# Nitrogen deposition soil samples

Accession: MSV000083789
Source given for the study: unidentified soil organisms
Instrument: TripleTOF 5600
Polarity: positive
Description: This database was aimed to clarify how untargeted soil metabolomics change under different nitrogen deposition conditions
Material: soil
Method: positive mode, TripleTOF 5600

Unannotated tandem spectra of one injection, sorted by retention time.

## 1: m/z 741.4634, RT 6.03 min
质荷比 | 相对强度
---: | ---:
119.0862 | 47
135.0791 | 15
275.2040 | 2
281.1347 | 18
292.2264 | 59
292.2474 | 5
310.2404 | 15
415.2125 | 100
432.2336 | 15
432.2718 | 9
453.1613 | 6
695.3309 | 15
706.3428 | 7
724.4040 | 8

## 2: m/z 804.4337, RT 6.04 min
质荷比 | 相对强度
---: | ---:
119.0847 | 28
135.0809 | 9
147.0671 | 2
281.1390 | 9
295.1265 | 2
373.1907 | 2
390.2100 | 3
413.9116 | 3
415.2115 | 100
432.2362 | 28

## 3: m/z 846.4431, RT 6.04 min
质荷比 | 相对强度
---: | ---:
119.0862 | 23
135.0806 | 7
281.1399 | 8
295.1169 | 2
397.2010 | 2
415.2110 | 100
432.2381 | 24

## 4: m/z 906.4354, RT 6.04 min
质荷比 | 相对强度
---: | ---:
119.0862 | 25
135.0805 | 13
147.0654 | 5
163.0762 | 3
281.1409 | 11
295.1176 | 2
397.2093 | 7
415.2114 | 100
415.2490 | 3
416.2150 | 2
432.2379 | 18
492.2365 | 31
534.1385 | 2

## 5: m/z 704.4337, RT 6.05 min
质荷比 | 相对强度
---: | ---:
199.1449 | 3
213.1609 | 3
249.1131 | 3
277.1179 | 4
290.2690 | 14
332.2151 | 4
376.1864 | 8
378.2367 | 3
395.1867 | 4
415.2082 | 6
416.2290 | 3
437.1938 | 10
447.2565 | 4
458.2440 | 3
522.3331 | 4
570.3286 | 6
574.3171 | 3
659.4172 | 10
669.3683 | 4
669.4003 | 6
687.4005 | 100
687.4625 | 3

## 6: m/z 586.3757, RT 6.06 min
质荷比 | 相对强度
---: | ---:
69.0376 | 4
81.0329 | 2
107.0883 | 8
119.0850 | 100
129.0554 | 4
135.0797 | 45
147.0707 | 5
172.1378 | 6
189.1326 | 3
239.1618 | 4
247.1039 | 3
279.1284 | 3
281.1377 | 25
397.1945 | 9
415.2105 | 64
437.2038 | 9
438.1813 | 4
514.4036 | 5

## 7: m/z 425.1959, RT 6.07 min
质荷比 | 相对强度
---: | ---:
199.0753 | 7
231.0807 | 53
248.0848 | 25
249.0956 | 4
255.0685 | 15
263.1008 | 17
263.1142 | 6
276.0740 | 44
280.1074 | 8
291.1037 | 100
293.0772 | 20
308.1071 | 4
308.1269 | 4
323.1199 | 39
323.1285 | 83
425.2010 | 52

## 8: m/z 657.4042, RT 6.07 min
质荷比 | 相对强度
---: | ---:
120.0769 | 3
181.0943 | 11
252.1681 | 13
268.2262 | 7
280.1696 | 16
300.1792 | 5
393.2403 | 22
393.2631 | 3
492.3120 | 9
639.3141 | 14
639.3445 | 10
639.3781 | 100
639.4133 | 14

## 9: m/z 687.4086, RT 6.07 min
质荷比 | 相对强度
---: | ---:
247.1488 | 7
267.2059 | 3
277.1144 | 7
301.1981 | 4
330.1812 | 4
376.1804 | 4
376.1947 | 8
378.2374 | 8
423.2629 | 7
437.1840 | 3
461.2841 | 7
494.3160 | 8
522.3329 | 8
543.3328 | 6
588.3297 | 6
641.3907 | 7
642.3806 | 5
642.4127 | 9
659.3970 | 8
659.4222 | 11
669.4029 | 17
687.4058 | 100

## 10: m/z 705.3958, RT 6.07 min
质荷比 | 相对强度
---: | ---:
185.1638 | 11
213.1578 | 2
215.1158 | 8
243.1163 | 3
277.1180 | 16
356.1840 | 6
396.1745 | 6
423.2496 | 4
437.1736 | 4
489.1239 | 9
547.3205 | 10
571.3336 | 13
660.4296 | 8
670.4128 | 22
687.3804 | 43
688.3618 | 6
688.4138 | 100
689.4220 | 6

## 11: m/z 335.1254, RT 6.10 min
质荷比 | 相对强度
---: | ---:
83.0866 | 3
91.0564 | 15
135.0822 | 11
149.0169 | 23
317.2025 | 8
335.1296 | 100

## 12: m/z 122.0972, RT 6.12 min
质荷比 | 相对强度
---: | ---:
41.0400 | 5
43.0569 | 3
44.0599 | 5
51.0231 | 3
53.0402 | 7
65.0395 | 7
77.0381 | 39
78.0327 | 2
79.0534 | 50
80.0507 | 5
80.0631 | 1
91.0361 | 4
92.0447 | 2
92.0528 | 4
93.0720 | 4
106.0647 | 48
107.0723 | 27
120.0794 | 11
122.0941 | 100

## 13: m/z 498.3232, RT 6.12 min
质荷比 | 相对强度
---: | ---:
81.0722 | 5
91.0567 | 3
121.0989 | 10
123.0425 | 4
133.1045 | 4
135.1196 | 1
147.0384 | 1
150.0913 | 13
159.1213 | 11
161.1320 | 12
165.0540 | 9
165.1641 | 14
173.1296 | 2
189.1664 | 13
196.0880 | 3
196.1028 | 25
201.1586 | 3
229.2001 | 7
257.2307 | 4
452.3277 | 21
498.3206 | 100

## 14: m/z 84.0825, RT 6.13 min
质荷比 | 相对强度
---: | ---:
41.0421 | 26
42.0372 | 100
43.0574 | 20
54.0140 | 2
57.9367 | 5
68.0524 | 4

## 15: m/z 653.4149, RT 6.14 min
质荷比 | 相对强度
---: | ---:
72.0835 | 13
167.1173 | 19
181.1293 | 27
185.1612 | 16
195.1117 | 48
209.1276 | 50
294.1813 | 100
294.2153 | 25
312.2212 | 11
322.2123 | 82
393.2709 | 14
407.2573 | 61
407.2837 | 13
421.2759 | 79
506.3115 | 9
506.3263 | 56
506.3483 | 23
617.3688 | 34
617.4031 | 52
618.3958 | 10
635.4110 | 16
635.4361 | 16

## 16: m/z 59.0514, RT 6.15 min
质荷比 | 相对强度
---: | ---:
41.0408 | 10
42.0124 | 6
42.0192 | 5
43.0210 | 100
43.0447 | 3
59.0500 | 18

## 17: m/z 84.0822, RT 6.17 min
质荷比 | 相对强度
---: | ---:
41.0409 | 26
42.0365 | 100
43.0568 | 7
43.0597 | 4
57.9356 | 2

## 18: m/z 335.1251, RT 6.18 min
质荷比 | 相对强度
---: | ---:
56.9686 | 5
335.1250 | 100

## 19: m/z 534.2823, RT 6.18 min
质荷比 | 相对强度
---: | ---:
60.0841 | 16
161.0551 | 29
166.0777 | 5
173.0824 | 10
179.0722 | 20
193.0872 | 100
199.0734 | 11
517.2833 | 26

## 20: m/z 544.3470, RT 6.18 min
质荷比 | 相对强度
---: | ---:
72.0806 | 3
72.0902 | 3
120.0798 | 16
169.1204 | 4
171.1528 | 37
199.1418 | 6
219.1539 | 26
225.2063 | 9
298.2066 | 15
308.0998 | 16
346.2104 | 50
352.2513 | 22
400.2660 | 30
417.2720 | 18
417.2967 | 24
445.2721 | 6
445.2914 | 12
516.3633 | 13
544.3430 | 100

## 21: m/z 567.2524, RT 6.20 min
质荷比 | 相对强度
---: | ---:
195.0365 | 100
198.1279 | 50

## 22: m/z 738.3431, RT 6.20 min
质荷比 | 相对强度
---: | ---:
147.0479 | 60
215.0744 | 72
321.1140 | 22
336.2325 | 90
481.1723 | 81
517.1965 | 28
703.3853 | 65
738.3455 | 100

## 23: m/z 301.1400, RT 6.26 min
质荷比 | 相对强度
---: | ---:
67.0558 | 10
84.9587 | 32
93.0697 | 17
107.0877 | 36
127.0075 | 26
173.0983 | 100
301.1388 | 51

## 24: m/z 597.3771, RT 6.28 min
质荷比 | 相对强度
---: | ---:
86.0977 | 4
127.0856 | 10
159.0921 | 12
171.1475 | 18
258.1583 | 37
285.0724 | 16
286.1524 | 74
304.2982 | 100
385.2212 | 18
484.2857 | 30
553.3630 | 11
597.3710 | 22

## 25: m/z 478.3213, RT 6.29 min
质荷比 | 相对强度
---: | ---:
425.2657 | 13
434.2622 | 3
478.3148 | 100

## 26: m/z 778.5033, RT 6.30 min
质荷比 | 相对强度
---: | ---:
304.2996 | 100
485.2915 | 12

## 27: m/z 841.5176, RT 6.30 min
质荷比 | 相对强度
---: | ---:
304.2983 | 18
353.2590 | 8
379.2287 | 14
379.2452 | 4
563.3671 | 12
676.4418 | 11
710.4224 | 11
823.4709 | 13
823.5219 | 100

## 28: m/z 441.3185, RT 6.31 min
质荷比 | 相对强度
---: | ---:
69.0462 | 4
163.1499 | 7
167.0700 | 7
205.1573 | 15
395.1699 | 26
423.3744 | 11
423.4035 | 11
441.3130 | 100

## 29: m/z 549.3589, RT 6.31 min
质荷比 | 相对强度
---: | ---:
95.0851 | 25
135.1171 | 8
159.1159 | 9
163.0723 | 9
175.1444 | 14
177.1314 | 5
189.1713 | 23
201.1628 | 53
203.1784 | 34
205.1566 | 51
213.1624 | 25
239.1725 | 11
245.1974 | 21
389.3179 | 13
407.3228 | 100
409.3078 | 14
453.3335 | 76
508.3141 | 23
508.3428 | 23
508.8237 | 23
509.2811 | 58
528.8471 | 8

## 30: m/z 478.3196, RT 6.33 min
质荷比 | 相对强度
---: | ---:
46.0658 | 48
121.1042 | 78
129.0537 | 27
161.1310 | 30
443.2934 | 100

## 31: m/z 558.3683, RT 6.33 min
质荷比 | 相对强度
---: | ---:
86.0987 | 16
95.0885 | 6
174.1113 | 31
369.2393 | 100
558.3646 | 41

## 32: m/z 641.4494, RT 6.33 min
质荷比 | 相对强度
---: | ---:
278.2382 | 16
294.2487 | 4
304.2946 | 9
310.2440 | 9
332.2162 | 100
511.3448 | 22
606.4037 | 24

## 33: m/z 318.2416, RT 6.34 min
质荷比 | 相对强度
---: | ---:
55.0562 | 6
67.0602 | 14
81.0699 | 3
82.0195 | 6
91.0580 | 2
95.0851 | 4
142.0751 | 7
318.2449 | 100

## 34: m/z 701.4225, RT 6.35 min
质荷比 | 相对强度
---: | ---:
120.0823 | 23
133.0638 | 2
277.1239 | 3
384.3345 | 27
430.2364 | 12
536.3693 | 18
543.2986 | 5
543.3249 | 5
588.3204 | 5
588.3461 | 34
641.3358 | 5
656.4379 | 10
665.5979 | 49
665.6273 | 5
673.4063 | 10
683.3958 | 42
701.4196 | 100

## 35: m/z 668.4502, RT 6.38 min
质荷比 | 相对强度
---: | ---:
107.0853 | 5
109.0971 | 5
123.1186 | 5
151.1525 | 11
161.0612 | 9
163.0760 | 12
177.0544 | 3
195.1212 | 6
243.2055 | 4
261.2234 | 63
278.2460 | 100
338.2684 | 9
633.3409 | 6

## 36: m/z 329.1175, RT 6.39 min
质荷比 | 相对强度
---: | ---:
79.0559 | 6
80.9769 | 5
93.0682 | 3
98.9851 | 36
139.1105 | 2
165.0871 | 7
174.9913 | 7
239.0832 | 14
255.0791 | 4
269.1037 | 3
271.0756 | 24
273.1282 | 6
283.1010 | 15
285.0853 | 18
287.1208 | 3
294.2222 | 3
297.0940 | 16
301.1265 | 19
311.1010 | 19
314.0985 | 100
329.1205 | 31

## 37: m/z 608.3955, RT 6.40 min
质荷比 | 相对强度
---: | ---:
95.0845 | 4
109.1023 | 4
243.2078 | 54
261.2115 | 52
278.2357 | 57
278.2485 | 100

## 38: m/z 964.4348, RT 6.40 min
质荷比 | 相对强度
---: | ---:
69.0354 | 1
155.0694 | 18
173.0916 | 4
241.1089 | 14
259.1204 | 2
327.1465 | 13
345.1568 | 2
413.1753 | 8
431.1950 | 2
499.2004 | 5
499.2319 | 1
603.2646 | 3
947.4104 | 1
947.4447 | 5
964.4313 | 100

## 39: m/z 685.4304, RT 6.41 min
质荷比 | 相对强度
---: | ---:
195.1138 | 8
233.1432 | 6
277.2146 | 7
278.2475 | 10
294.1817 | 12
295.2347 | 5
308.1953 | 7
355.0722 | 6
373.1875 | 12
379.2773 | 7
390.2356 | 11
407.2637 | 22
421.2767 | 17
430.0928 | 6
520.3410 | 21
520.3617 | 7
639.4165 | 11
650.3475 | 9
667.4153 | 100
668.4147 | 6
668.4294 | 16
685.4326 | 15

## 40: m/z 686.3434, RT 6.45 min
质荷比 | 相对强度
---: | ---:
211.0950 | 4
261.2251 | 4
271.1638 | 4
279.1507 | 4
294.1784 | 6
295.1810 | 4
296.2485 | 13
309.2038 | 6
342.0149 | 7
356.0599 | 5
357.0654 | 5
390.2395 | 7
391.2628 | 10
408.2555 | 7
520.3277 | 6
633.3976 | 9
640.3134 | 35
640.3414 | 61
668.3978 | 11
668.4243 | 45
668.4758 | 9
686.3409 | 100

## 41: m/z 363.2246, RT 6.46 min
质荷比 | 相对强度
---: | ---:
131.0778 | 14
133.1045 | 4
135.0754 | 4
146.0933 | 11
186.1266 | 100
217.0528 | 9
228.1759 | 5
363.2197 | 58

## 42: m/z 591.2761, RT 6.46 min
质荷比 | 相对强度
---: | ---:
83.0511 | 96
101.0579 | 8
107.0480 | 23
159.1186 | 28
163.1572 | 19
217.1007 | 22
227.0901 | 79
227.1002 | 23
245.1058 | 100
261.2234 | 85
278.2476 | 63
409.1436 | 15
556.3436 | 53
556.3686 | 71
574.2948 | 72

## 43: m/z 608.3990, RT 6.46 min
质荷比 | 相对强度
---: | ---:
83.0492 | 10
97.0301 | 5
135.1139 | 6
156.1395 | 3
161.1383 | 3
163.1467 | 19
227.0933 | 11
243.2153 | 35
261.2103 | 12
261.2224 | 26
278.2478 | 100

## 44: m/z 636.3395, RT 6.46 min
质荷比 | 相对强度
---: | ---:
121.1020 | 3
278.2311 | 3
292.2321 | 12
316.2361 | 3
337.1004 | 3
341.2846 | 4
351.1238 | 17
383.1488 | 100
485.1966 | 7
485.2247 | 59
583.3610 | 7
618.3115 | 7

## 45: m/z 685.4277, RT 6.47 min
质荷比 | 相对强度
---: | ---:
86.0975 | 8
137.0581 | 7
195.1082 | 38
278.2535 | 14
294.1942 | 25
295.2484 | 15
308.1901 | 20
395.1673 | 23
407.2549 | 84
421.2644 | 12
429.0850 | 24
430.0912 | 30
520.3404 | 29
520.3644 | 10
639.4120 | 33
640.3497 | 22
649.3784 | 29
649.4378 | 7
667.4078 | 100
667.4387 | 100
668.4507 | 7
685.4366 | 68

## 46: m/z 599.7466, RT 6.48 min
质荷比 | 相对强度
---: | ---:
55.0557 | 14
83.0495 | 100
97.0272 | 8
101.0586 | 14
127.0365 | 15
227.0907 | 58
235.0299 | 8
249.0444 | 16
277.0461 | 8
283.0545 | 9
309.1316 | 10
327.1457 | 42
328.1480 | 15
337.0978 | 7
349.1222 | 25
399.1099 | 17
409.1554 | 10
425.1165 | 23
426.1175 | 18
499.6616 | 38
500.1596 | 8
593.2140 | 10

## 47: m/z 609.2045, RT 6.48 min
质荷比 | 相对强度
---: | ---:
83.0489 | 39
121.1040 | 19
135.1195 | 27
145.0957 | 5
195.0383 | 49
227.0944 | 12
261.2456 | 13
277.2224 | 19
278.2540 | 10
294.2477 | 46
316.2263 | 100
365.2321 | 7
385.0754 | 8

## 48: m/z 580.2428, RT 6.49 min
质荷比 | 相对强度
---: | ---:
46.0671 | 6
55.0554 | 8
83.0498 | 97
84.0515 | 11
85.0308 | 11
97.0291 | 18
101.0561 | 18
109.0303 | 12
127.0380 | 5
133.0695 | 7
163.0751 | 11
209.0845 | 51
227.0931 | 100
245.1049 | 65
327.1449 | 35
327.1596 | 24
450.2316 | 25
471.1869 | 19
489.2044 | 26
563.3219 | 21

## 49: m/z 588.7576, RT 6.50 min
质荷比 | 相对强度
---: | ---:
55.0574 | 13
81.0341 | 7
83.0496 | 100
97.0315 | 4
97.0378 | 4
101.0612 | 29
109.0344 | 5
127.0394 | 7
209.0791 | 8
210.0861 | 6
227.0923 | 77
228.0974 | 3
245.0803 | 5
245.1034 | 41
309.1244 | 8
327.1390 | 60
328.1503 | 8
435.1723 | 3
471.1930 | 19
489.1920 | 13
499.3171 | 3
571.2461 | 14

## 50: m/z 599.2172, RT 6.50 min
质荷比 | 相对强度
---: | ---:
83.0502 | 34
139.0059 | 6
194.9956 | 9
227.0903 | 17
235.0272 | 7
249.0459 | 6
277.0410 | 9
281.0708 | 13
327.1433 | 9
336.1028 | 7
343.0706 | 6
365.0903 | 9
397.0922 | 5
399.1109 | 13
411.1172 | 10
425.0960 | 6
425.1220 | 19
426.1205 | 6
436.1482 | 7
499.1653 | 29
511.1738 | 6
599.2153 | 100

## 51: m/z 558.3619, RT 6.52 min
质荷比 | 相对强度
---: | ---:
86.0924 | 22
105.0714 | 8
120.0782 | 31
133.0639 | 9
199.1398 | 45
213.1122 | 35
247.1460 | 100
417.2794 | 33
459.2906 | 51

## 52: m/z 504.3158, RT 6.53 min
质荷比 | 相对强度
---: | ---:
95.0853 | 13
149.0967 | 16
149.1347 | 41
189.1667 | 9
203.1415 | 19
405.3047 | 41
405.3331 | 14
451.3192 | 100
469.3065 | 44
469.3264 | 29

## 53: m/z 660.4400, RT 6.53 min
质荷比 | 相对强度
---: | ---:
350.2183 | 25
365.2324 | 6
643.4128 | 100

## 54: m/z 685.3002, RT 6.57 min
质荷比 | 相对强度
---: | ---:
137.0574 | 2
137.0946 | 5
195.1114 | 24
213.1542 | 6
221.0886 | 17
307.0913 | 3
341.0081 | 18
342.0195 | 14
345.1062 | 14
429.0954 | 24
430.1013 | 12
435.1235 | 16
449.1357 | 14
466.1383 | 33
481.1624 | 100
520.3278 | 22
583.2257 | 37
667.4093 | 35
667.4429 | 15

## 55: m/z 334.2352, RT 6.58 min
质荷比 | 相对强度
---: | ---:
80.0507 | 1
95.0816 | 3
207.0326 | 11
209.0281 | 38
210.0327 | 5
223.0602 | 3
224.0655 | 10
225.0662 | 21
227.0416 | 7
283.0502 | 26
334.2374 | 100

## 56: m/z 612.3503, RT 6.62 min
质荷比 | 相对强度
---: | ---:
121.0602 | 6
145.0654 | 9
147.0802 | 8
163.0764 | 27
181.0873 | 16
185.1640 | 5
193.0862 | 9
221.0834 | 13
223.1417 | 5
281.2737 | 10
314.2678 | 5
316.2274 | 17
317.2271 | 13
318.2365 | 10
334.2542 | 7
399.2482 | 9
525.2838 | 31
525.3045 | 19
571.2637 | 11
571.2972 | 100
589.3111 | 6
612.3560 | 20

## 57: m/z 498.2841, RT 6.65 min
质荷比 | 相对强度
---: | ---:
41.0432 | 13
80.0511 | 9
91.0541 | 5
93.0713 | 10
107.0491 | 10
109.0632 | 11
119.0826 | 8
133.0632 | 100
135.0832 | 24
147.0816 | 15
181.0869 | 27
223.1200 | 61

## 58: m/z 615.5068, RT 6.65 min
质荷比 | 相对强度
---: | ---:
316.2273 | 2
317.2265 | 8
318.2371 | 100
319.2461 | 2
320.2516 | 64
555.3117 | 59
555.3530 | 6
615.5129 | 20

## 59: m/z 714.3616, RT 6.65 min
质荷比 | 相对强度
---: | ---:
107.0486 | 31
119.0498 | 9
133.0646 | 37
145.0634 | 36
159.0777 | 5
161.0639 | 11
163.0726 | 100
320.2601 | 46
656.2783 | 44
673.2135 | 33

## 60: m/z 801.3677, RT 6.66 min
质荷比 | 相对强度
---: | ---:
69.0350 | 42
105.0721 | 5
155.0716 | 100
173.0778 | 20
241.1065 | 68
259.1178 | 19
277.1277 | 17
327.1447 | 42
345.1566 | 10
413.1567 | 16
431.1939 | 85
434.2658 | 5
499.2025 | 11
801.3644 | 83

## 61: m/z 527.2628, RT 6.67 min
质荷比 | 相对强度
---: | ---:
86.0962 | 14
137.0625 | 3
143.0514 | 3
147.0395 | 6
161.0574 | 44
163.0780 | 13
179.0687 | 13
199.0725 | 41
230.1465 | 15
231.0839 | 7
258.2832 | 12
259.0692 | 12
259.0886 | 8
291.1000 | 100
301.1351 | 38
301.1445 | 21
323.1305 | 44
393.1768 | 19

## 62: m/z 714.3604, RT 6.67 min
质荷比 | 相对强度
---: | ---:
121.0695 | 26
149.0962 | 11
159.0796 | 22
161.0605 | 30
163.0741 | 100
177.0875 | 16
189.0876 | 20
193.0887 | 16
207.1075 | 25
269.1155 | 10
714.3652 | 93

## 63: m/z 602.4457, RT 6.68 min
质荷比 | 相对强度
---: | ---:
45.0402 | 3
67.0541 | 6
85.0987 | 7
89.0598 | 33
133.0869 | 23
259.2320 | 25
292.2092 | 27
334.2282 | 36
507.3637 | 27
585.4280 | 100
